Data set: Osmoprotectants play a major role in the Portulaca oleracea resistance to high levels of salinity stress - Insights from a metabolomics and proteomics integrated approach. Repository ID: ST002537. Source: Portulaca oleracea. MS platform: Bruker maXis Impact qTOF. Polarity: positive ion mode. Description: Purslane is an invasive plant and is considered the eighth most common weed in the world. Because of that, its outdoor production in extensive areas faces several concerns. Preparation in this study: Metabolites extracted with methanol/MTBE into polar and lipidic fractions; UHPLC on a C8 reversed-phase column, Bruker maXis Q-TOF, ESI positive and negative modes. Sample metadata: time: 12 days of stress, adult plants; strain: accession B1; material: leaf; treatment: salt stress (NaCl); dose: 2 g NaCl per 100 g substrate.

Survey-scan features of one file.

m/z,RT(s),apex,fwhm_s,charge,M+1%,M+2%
758.552,968,9.0e2,4,-,-,-
664.463,968,8.8e2,9,-,-,-
1071.269,968,8.6e2,10,-,-,-
700.508,968,8.1e2,4,3,104,-
1013.228,968,8.0e2,3,-,-,-
902.656,969,1.6e3,5,-,-,-
681.494,969,1.2e3,64,-,-,-
879.734,969,1.6e3,13,-,-,-
713.624,969,9.2e2,10,-,-,-
438.379,969,8.8e2,10,-,-,-
984.207,970,8.7e2,19,-,-,-
751.537,970,1.1e3,16,2,68,-
531.854,970,1.4e3,4,-,-,-
324.153,971,1.2e3,108,-,-,-
875.782,971,1.1e3,15,-,-,-
683.655,971,1.1e3,11,-,-,-
708.667,972,1.1e3,26,-,-,-
662.149,972,8.0e2,4,-,-,-
817.264,972,1.1e3,6,-,-,-
739.538,973,1.0e3,40,-,-,-
537.560,973,9.0e2,19,-,-,-
399.399,973,1.9e3,22,-,-,-
702.625,973,1.6e3,20,-,-,-
955.184,973,9.4e2,6,-,-,-
388.255,974,9.4e2,5,-,-,-
1042.811,974,9.4e2,2,-,-,-
694.745,974,8.4e2,23,-,-,-
859.811,974,8.2e2,6,-,-,-
356.910,975,1.0e3,46,-,-,-
797.246,975,8.3e2,5,-,-,-
894.317,975,9.7e2,9,-,-,-
739.204,975,9.0e2,5,-,-,-
713.622,976,8.8e2,4,-,-,-
780.559,976,8.5e2,9,-,-,-
729.597,976,9.1e2,14,-,-,-
587.359,977,1.0e3,23,-,-,-
355.013,977,9.3e2,5,-,-,-
855.623,977,8.1e2,12,-,-,-
718.599,977,2.2e3,22,-,-,-
829.670,977,1.2e3,20,-,-,-
368.425,977,8.8e2,11,-,-,-
926.165,977,8.8e2,33,-,-,-
505.854,977,8.6e2,12,-,-,-
698.678,978,1.1e3,28,-,-,-
984.205,978,8.1e2,3,-,-,-
470.333,978,1.1e3,7,-,-,-
433.332,978,9.3e2,20,-,-,-
722.517,978,9.2e2,11,-,-,-
954.685,978,8.9e2,38,-,-,-
817.668,979,1.1e3,27,-,-,-
345.133,979,1.6e3,71,-,-,-
679.640,980,8.6e2,24,-,-,-
664.468,980,8.3e2,5,-,-,-
482.406,980,8.0e2,14,-,-,-
834.755,981,1.9e3,21,-,-,-
719.603,981,1.7e3,20,-,-,-
1026.834,981,1.4e3,32,-,-,-
662.149,981,8.2e2,4,-,-,-
301.141,981,1.1e3,45,-,-,-
777.899,981,9.1e2,25,-,-,-
1012.725,981,8.7e2,4,-,-,-
897.144,982,1.1e3,44,-,-,-
824.766,982,9.5e2,4,-,-,-
797.919,982,8.0e2,3,-,-,-
855.683,982,1.4e3,14,1,69,-
1042.248,982,1.1e3,17,-,-,-
378.901,982,1.0e3,9,-,-,-
306.895,982,9.6e2,62,-,-,-
751.537,983,9.0e2,3,-,-,-
835.759,983,1.1e3,43,-,-,-
1041.752,984,1.0e3,5,-,-,-
703.632,984,9.5e2,8,-,-,-
720.607,984,8.9e2,3,-,-,-
441.298,984,8.4e2,13,-,-,-
606.620,984,8.2e2,4,-,-,-
983.704,984,1.1e3,8,2,62,-
1521.968,984,1.1e3,5,-,-,-
797.581,984,1.0e3,14,-,-,-
700.844,984,9.6e2,21,-,-,-
861.774,984,9.4e2,5,-,-,-
522.599,984,8.2e2,6,-,-,-
752.039,984,8.2e2,12,-,-,-
901.796,985,1.1e3,12,-,-,-
395.368,985,8.6e2,6,-,-,-
715.639,985,8.6e2,10,-,-,-
781.060,986,1.2e3,29,-,-,-
818.672,986,9.2e2,17,-,-,-
682.652,986,1.5e3,31,-,-,-
896.643,986,9.3e2,45,-,-,-
801.695,986,9.2e2,7,-,-,-
470.334,986,8.4e2,8,-,-,-
1041.806,987,1.8e3,21,1,71,-
563.576,987,9.5e2,12,-,-,-
1025.832,987,1.3e3,41,-,-,-
780.559,987,1.2e3,25,-,-,-
687.607,988,1.4e3,39,-,-,-
367.113,988,1.1e3,25,-,-,-
836.275,988,8.7e2,6,-,-,-
301.141,989,1.4e3,24,-,-,-
681.494,989,1.1e3,22,-,-,-
955.186,989,9.3e2,22,-,-,-
796.740,989,2.2e3,32,1,64,-
778.233,990,1.2e3,84,-,-,-
430.245,990,9.5e2,14,-,-,-
751.535,991,8.4e2,9,-,-,-
694.652,991,8.3e2,8,-,-,-
683.656,991,1.1e3,27,-,-,-
664.464,991,9.8e2,8,-,-,-
470.335,992,8.6e2,5,-,-,-
731.610,992,8.4e2,10,-,-,-
384.371,992,1.7e3,9,-,-,-
1071.270,992,8.2e2,7,-,-,-
844.687,993,1.0e3,5,-,-,-
1022.883,994,1.9e3,32,-,-,-
958.882,994,1.5e3,18,1,71,-
835.940,994,8.1e2,3,-,-,-
867.622,994,1.1e3,21,-,-,-
758.887,994,9.1e2,27,-,-,-
782.724,995,8.2e2,2,-,-,-
522.599,995,8.1e2,27,-,-,-
783.643,996,1.5e3,13,1,64,-
843.685,996,1.4e3,24,1,58,-
704.584,996,1.3e3,41,-,-,-
767.666,996,1.1e3,18,1,76,-
860.772,996,1.2e3,28,1,70,-
925.664,996,8.9e2,20,-,-,-
1042.250,996,8.8e2,14,-,-,-
688.610,997,9.6e2,35,-,-,-
722.517,997,8.6e2,3,-,-,-
703.581,997,2.0e3,25,-,-,-
823.759,997,1.5e3,41,-,-,-
874.968,997,9.4e2,11,-,-,-
762.713,997,8.6e2,3,-,-,-
441.299,997,8.2e2,14,-,-,-
482.406,998,1.0e3,3,-,-,-
429.373,998,9.8e2,19,-,-,-
809.580,999,9.7e2,47,-,-,-
700.511,999,9.0e2,21,-,-,-
473.829,999,8.2e2,3,-,-,-
381.299,1000,1.3e3,143,-,-,-
827.712,1000,1.0e3,33,-,-,-
1023.886,1000,8.8e2,27,-,-,-
361.029,1001,1.2e3,91,-,-,-
681.597,1001,1.2e3,6,-,-,-
300.896,1001,8.8e2,21,-,-,-
489.806,1001,9.8e2,10,-,-,-
984.896,1002,1.6e3,22,-,-,-
886.787,1002,9.8e2,8,-,-,-
872.579,1002,8.1e2,5,-,-,-
545.509,1003,1.6e3,12,-,-,-
415.431,1003,1.0e3,13,-,-,-
482.405,1003,8.9e2,4,-,-,-
664.466,1003,8.2e2,13,-,-,-
816.928,1004,9.6e2,41,-,-,-
976.825,1004,8.5e2,11,1,98,-
999.814,1004,1.5e3,11,-,-,-
642.803,1004,8.7e2,8,-,-,-
681.163,1004,8.1e2,7,-,-,-
940.910,1004,8.1e2,3,-,-,-
996.868,1005,1.7e3,12,1,49,-
491.839,1005,9.8e2,36,-,-,-
955.185,1005,9.0e2,6,-,-,-
1005.826,1006,9.8e2,13,1,84,-
662.150,1006,8.7e2,4,-,-,-
1012.725,1006,8.1e2,2,-,-,-
1000.820,1006,1.0e3,16,-,-,-
854.730,1008,1.8e3,11,-,-,-
587.360,1008,8.7e2,9,-,-,-
693.496,1008,8.1e2,4,-,-,-
983.705,1008,9.3e2,15,-,-,-
683.654,1008,9.1e2,5,-,-,-
894.316,1008,8.9e2,4,-,-,-
722.516,1009,8.9e2,13,-,-,-
926.166,1009,8.9e2,23,-,-,-
946.734,1009,8.6e2,7,-,-,-
925.807,1010,1.5e3,11,-,-,-
710.683,1010,9.4e2,6,-,-,-
290.184,1010,9.1e2,4,-,-,-
368.426,1010,8.3e2,29,-,-,-
855.957,1011,1.1e3,2,-,-,-
777.899,1011,1.1e3,5,-,-,-
945.733,1011,1.0e3,12,-,-,-
719.856,1012,8.2e2,4,-,-,-
929.760,1012,1.1e3,9,-,-,-
985.902,1012,1.1e3,20,-,-,-
926.809,1012,1.0e3,9,-,-,-
898.722,1012,1.0e3,9,-,-,-
874.967,1012,9.4e2,5,-,-,-
811.760,1013,1.5e3,33,-,-,-
797.744,1013,1.0e3,12,-,-,-
815.708,1014,9.9e2,27,-,-,-
751.536,1014,8.2e2,6,-,-,-
489.806,1014,1.1e3,3,-,-,-
707.575,1015,9.9e2,7,-,-,-
550.631,1015,8.8e2,6,-,-,-
430.245,1015,8.7e2,63,-,-,-
759.222,1015,1.4e3,135,-,-,-
470.333,1015,8.9e2,4,-,-,-
810.756,1016,2.0e3,33,-,-,-
681.494,1016,9.0e2,17,-,-,-
